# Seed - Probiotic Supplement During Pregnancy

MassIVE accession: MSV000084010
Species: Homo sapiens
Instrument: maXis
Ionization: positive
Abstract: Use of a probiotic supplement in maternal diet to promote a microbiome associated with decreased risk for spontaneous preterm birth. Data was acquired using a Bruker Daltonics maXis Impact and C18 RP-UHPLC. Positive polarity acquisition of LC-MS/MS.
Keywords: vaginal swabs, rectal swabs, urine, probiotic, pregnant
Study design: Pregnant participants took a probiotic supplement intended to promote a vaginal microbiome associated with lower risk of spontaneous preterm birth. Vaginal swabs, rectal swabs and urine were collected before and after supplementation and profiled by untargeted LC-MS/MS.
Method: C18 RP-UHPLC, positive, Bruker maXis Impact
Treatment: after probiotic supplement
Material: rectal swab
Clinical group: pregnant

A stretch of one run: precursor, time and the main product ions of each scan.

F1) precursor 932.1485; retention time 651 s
Tall (over 25%) | 932.148
Short (up to 5%) | 117.091 / 157.102 / 175.132 / 186.123 / 389.250 / 447.297 / 505.337 / 563.378 / 621.413 / 622.434 / 679.463 / 680.468 / 737.508 / 795.543 / 796.553 / 853.583 / 930.639

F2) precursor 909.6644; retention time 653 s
Tall (over 25%) | 99.080 / 108.085 / 115.074 / 117.090 / 137.106 / 157.122 / 166.127 / 175.133 / 233.175
Medium (5 to 25%) | 87.043 / 101.094 / 159.136 / 195.148 / 204.154 / 291.219 / 309.229 / 367.273 / 425.309

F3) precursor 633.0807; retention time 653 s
Tall (over 25%) | 629.427 / 629.762 / 630.098
Medium (5 to 25%) | 115.075 / 174.071 / 232.114 / 247.048 / 249.061 / 447.294 / 505.333 / 563.377 / 621.429 / 629.085 / 630.430 / 630.768
Short (up to 5%) | 117.090 / 305.088 / 423.188

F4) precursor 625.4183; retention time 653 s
Tall (over 25%) | 622.030
Medium (5 to 25%) | 477.990 / 540.007 / 623.032
Short (up to 5%) | 393.970 / 455.986 / 475.994 / 541.011 / 558.017

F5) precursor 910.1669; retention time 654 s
Tall (over 25%) | 108.085 / 115.074 / 117.090 / 137.106 / 157.120 / 175.132 / 233.175
Medium (5 to 25%) | 81.069 / 87.043 / 99.080 / 118.095 / 166.128 / 173.117 / 204.154 / 215.161 / 291.216 / 367.267 / 425.313

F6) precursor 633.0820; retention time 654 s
Tall (over 25%) | 629.429 / 629.762 / 630.093
Medium (5 to 25%) | 99.080 / 108.084 / 117.091 / 117.959 / 174.073 / 175.132 / 233.174 / 247.048 / 389.255 / 447.295 / 505.329 / 563.382 / 621.415 / 629.088 / 630.434

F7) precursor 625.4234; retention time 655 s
Tall (over 25%) | 622.030 / 623.033
Medium (5 to 25%) | 540.007
Short (up to 5%) | 393.969 / 455.988 / 475.994 / 477.991 / 541.009 / 558.017

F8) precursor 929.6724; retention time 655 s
Tall (over 25%) | 99.080 / 115.073 / 117.090 / 157.106 / 157.123 / 186.124 / 233.174 / 273.185 / 447.298 / 505.334 / 563.375 / 621.428 / 622.424 / 679.452 / 737.500 / 795.551 / 796.553 / 911.655

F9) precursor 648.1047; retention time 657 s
Tall (over 25%) | 337.104 / 648.106
Medium (5 to 25%) | 447.293
Short (up to 5%) | 99.078 / 117.090 / 203.094 / 247.048 / 305.094 / 338.108 / 371.243 / 389.251 / 409.262 / 445.277 / 481.233 / 563.379 / 621.420 / 628.765 / 629.763

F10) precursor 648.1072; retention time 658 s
Tall (over 25%) | 648.106
Medium (5 to 25%) | 337.106
Short (up to 5%) | 99.080 / 117.091 / 203.094 / 232.113 / 249.063 / 338.107 / 380.246 / 387.240 / 389.250 / 409.273 / 438.291 / 438.789 / 447.292 / 505.331 / 563.374 / 621.416

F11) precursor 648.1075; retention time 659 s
Tall (over 25%) | 648.107
Medium (5 to 25%) | 337.105
Short (up to 5%) | 117.091 / 174.071 / 203.094 / 232.116 / 233.176 / 338.109 / 389.255 / 438.294 / 447.289 / 448.294 / 467.311 / 496.340 / 505.331 / 525.358 / 563.367 / 621.413

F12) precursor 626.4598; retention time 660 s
Tall (over 25%) | 623.033 / 624.034
Medium (5 to 25%) | 117.090 / 175.132 / 541.010
Short (up to 5%) | 87.044 / 99.080 / 115.075 / 157.120 / 355.071 / 393.979 / 476.994 / 477.993 / 478.996 / 540.010 / 542.009 / 559.021 / 622.034
